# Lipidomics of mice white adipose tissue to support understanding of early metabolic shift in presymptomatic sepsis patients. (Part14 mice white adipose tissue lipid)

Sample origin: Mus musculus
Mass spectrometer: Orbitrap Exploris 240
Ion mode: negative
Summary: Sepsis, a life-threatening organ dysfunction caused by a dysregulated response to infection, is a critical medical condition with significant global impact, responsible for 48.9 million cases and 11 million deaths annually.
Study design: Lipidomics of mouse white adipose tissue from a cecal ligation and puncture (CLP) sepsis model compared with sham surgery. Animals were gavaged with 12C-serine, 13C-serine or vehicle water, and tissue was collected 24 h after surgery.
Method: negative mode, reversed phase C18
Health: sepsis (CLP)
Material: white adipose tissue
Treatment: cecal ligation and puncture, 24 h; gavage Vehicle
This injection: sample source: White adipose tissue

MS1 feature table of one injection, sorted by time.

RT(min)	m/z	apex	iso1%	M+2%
8.39	938.182	4.6e5	75	54
8.39	937.181	4.4e5	-	-
8.39	882.487	2.7e5	60	19
8.39	494.106	2.1e5	29	-
8.39	891.435	1.6e5	-	-
8.39	491.359	1.6e5	-	-
8.39	892.442	1.6e5	55	-
8.40	1006.428	1.8e5	-	-
8.40	804.470	1.7e5	49	42
8.40	421.226	1.5e5	-	-
8.41	308.908	1.5e5	-	-
8.42	568.495	5.1e5	36	9
8.42	636.482	3.2e5	41	-
8.42	558.466	1.8e5	35	42
8.42	585.485	1.6e5	38	-
8.43	647.354	1.5e5	42	71
8.44	893.155	5.5e5	85	76
8.44	255.822	1.9e5	-	-
8.44	899.564	1.3e5	61	-
8.46	217.866	3.4e5	-	-
8.46	992.072	1.4e5	91	76
8.49	871.569	1.9e5	-	-
8.49	817.157	1.7e5	79	69
8.51	776.522	1.6e5	47	-
8.53	752.304	4.0e5	42	18
8.54	758.338	5.7e5	49	72
8.54	677.481	3.7e5	44	11
8.54	745.468	3.5e5	-	-
8.54	749.442	2.4e5	57	18
8.54	878.593	1.8e5	68	-
8.55	840.575	6.1e5	49	16
8.55	870.481	2.1e5	52	21
8.57	221.842	5.9e5	-	-
8.57	808.510	3.6e5	48	-
8.57	953.122	2.5e5	85	91
8.59	812.543	8.1e5	51	15
8.59	836.541	2.5e5	51	16
8.59	1118.010	1.4e5	65	46
8.61	219.845	8.6e5	-	-
8.62	229.921	3.1e5	-	-
8.62	840.516	2.4e5	60	16
8.65	902.485	1.6e5	-	-
8.72	722.513	1.6e5	48	14
8.74	786.565	2.9e5	47	-
8.74	1107.980	1.3e5	71	68
8.75	303.939	1.6e5	-	-
8.76	812.582	7.9e5	49	13
8.76	219.892	1.4e5	-	-
8.76	1026.070	1.3e5	82	-
8.77	748.528	8.0e5	48	13
8.77	947.181	1.5e5	75	71
8.82	207.837	5.7e5	-	-
8.82	205.840	5.6e5	-	-
8.83	209.834	1.9e5	-	-
8.85	231.918	2.1e5	-	-
8.85	221.889	1.4e5	-	-
8.89	709.551	2.2e5	37	-
8.91	816.575	7.9e5	50	13
8.93	764.523	8.0e5	49	17
8.94	261.892	3.0e5	-	-
8.96	672.497	5.2e5	38	10
8.97	257.819	1.9e5	-	-
8.99	887.565	1.5e5	45	-
9.00	774.543	2.1e5	43	-
9.00	819.464	1.7e5	-	-
9.00	797.331	1.5e5	-	-
9.00	828.361	1.4e5	66	72
9.00	772.330	1.3e5	55	-
9.01	492.109	2.5e5	-	-
9.01	893.154	2.3e5	89	74
9.02	215.868	5.0e5	-	-
9.02	504.135	2.5e5	35	-
9.02	1131.134	1.4e5	83	-
9.02	799.329	1.4e5	-	-
9.03	771.484	1.0e6	44	14
9.03	775.458	7.2e5	46	13
9.03	720.487	2.7e5	44	-
9.03	982.429	2.5e5	42	-
9.03	770.486	2.4e5	-	-
9.03	820.478	2.3e5	55	22
9.03	997.079	1.6e5	-	-
9.04	702.500	3.9e5	-	-
9.04	792.508	2.1e5	30	-
9.04	842.462	1.5e5	48	-
9.04	693.468	1.4e5	-	-
9.05	225.897	3.9e5	-	-
9.05	502.138	3.8e5	-	-
9.05	780.470	2.5e5	47	42
9.05	951.234	2.5e5	95	-
9.05	794.383	2.4e5	58	48
9.05	421.226	2.1e5	33	-
9.05	988.444	2.0e5	54	-
9.05	1013.088	1.8e5	92	103
9.05	836.494	1.5e5	-	-
9.06	852.470	1.0e6	51	16
9.06	920.457	5.3e5	50	23
9.06	1089.125	5.0e5	51	-
9.06	858.487	4.7e5	46	13
9.06	867.436	2.3e5	-	-
9.06	981.427	1.9e5	-	-
9.06	806.473	1.8e5	-	-
9.06	995.077	1.8e5	98	-
9.06	837.549	1.7e5	-	-
9.07	1446.034	3.2e5	71	43
9.07	868.442	2.5e5	52	42
9.07	203.087	2.3e5	-	-
9.07	807.484	1.6e5	-	-
9.08	791.503	7.5e5	-	-
9.08	854.591	5.2e5	54	19
9.08	953.231	2.0e5	-	-
9.08	1050.416	1.6e5	-	-
9.08	913.441	1.6e5	-	-
9.09	1028.160	3.8e5	55	28
9.09	512.166	2.9e5	-	-
9.09	971.204	1.5e5	-	-
9.12	727.107	1.0e6	72	54
9.12	868.562	2.9e5	-	-
9.12	843.585	2.4e5	55	-
9.12	461.116	1.9e5	44	31
9.13	907.207	6.6e5	86	81
9.13	1025.159	6.4e5	96	91
9.13	788.581	3.6e5	45	13
9.13	1007.124	2.8e5	81	51
9.13	1006.123	2.7e5	-	-
9.13	1021.199	2.6e5	103	96
9.13	491.359	2.6e5	-	-
9.13	943.184	2.4e5	77	104
9.13	970.203	2.0e5	-	-
9.13	889.196	1.7e5	73	72
9.14	946.182	1.6e5	91	50
9.14	930.554	1.4e5	-	-
9.14	972.201	1.4e5	-	-
9.14	905.554	1.4e5	44	-
9.15	1008.549	5.0e5	63	-
9.15	954.122	2.9e5	-	-
9.15	271.921	2.0e5	-	-
9.16	946.578	9.0e5	56	20
9.16	1014.565	2.4e5	54	23
9.16	1076.536	2.4e5	68	-
9.16	869.565	1.8e5	87	34
9.17	493.242	4.4e5	-	-
9.17	895.581	1.6e5	46	-
9.18	953.122	3.3e5	-	-
9.20	752.523	3.4e5	41	20
9.20	955.121	3.1e5	53	35
9.21	766.538	1.8e5	42	-
9.22	790.539	2.8e5	49	-
9.27	846.547	4.9e5	48	14
9.28	908.517	2.8e5	48	26
9.30	229.874	2.9e5	-	-
9.30	768.532	1.5e5	-	-
9.30	976.505	1.5e5	68	30
9.31	784.354	1.8e5	63	75
9.32	836.580	4.7e5	48	-
9.33	816.515	8.3e5	52	-
9.33	878.486	5.1e5	49	17
9.33	776.322	3.6e5	41	35
9.33	774.325	3.2e5	47	-
9.33	884.502	2.3e5	50	-
9.33	814.595	1.5e5	53	-
9.33	1008.445	1.4e5	44	20
9.35	838.557	6.5e5	57	21
9.35	946.474	3.0e5	52	20
9.35	771.484	1.4e5	44	-
9.41	263.889	1.9e5	-	-
9.43	698.294	5.6e5	37	93
9.43	708.322	3.0e5	37	68
9.45	702.289	1.9e5	34	-
9.46	313.968	1.4e5	-	-
9.49	341.049	2.5e5	-	-
9.50	766.500	1.6e5	53	-
9.51	1089.125	1.7e5	51	-
9.53	204.974	1.4e5	-	-
9.54	1085.128	4.6e5	102	96
9.54	740.523	2.6e5	-	-
9.54	1064.492	1.9e5	77	-
9.56	941.554	2.3e5	-	-
9.56	918.555	1.5e5	-	-
9.57	801.613	3.2e5	42	-
9.57	1009.552	2.3e5	55	18
9.58	728.108	6.7e5	-	-
9.58	728.523	2.8e5	46	-
9.58	730.107	2.5e5	-	-
9.58	862.533	2.3e5	47	37
9.58	976.099	2.3e5	-	-
9.58	995.502	2.0e5	65	-
9.58	933.215	2.0e5	-	-
9.58	1004.217	1.9e5	87	70
9.58	996.188	1.8e5	61	-
9.58	1132.480	1.7e5	-	-
9.58	924.507	1.6e5	-	-
9.58	889.251	1.5e5	69	46
9.59	934.533	8.8e5	50	-
9.59	794.547	5.3e5	-	-
9.59	1002.520	4.9e5	46	17
9.59	856.537	2.6e5	56	-
9.59	821.565	2.3e5	49	-
9.59	796.547	2.2e5	52	-
9.59	1070.508	2.0e5	43	-
9.59	935.212	1.7e5	260	-
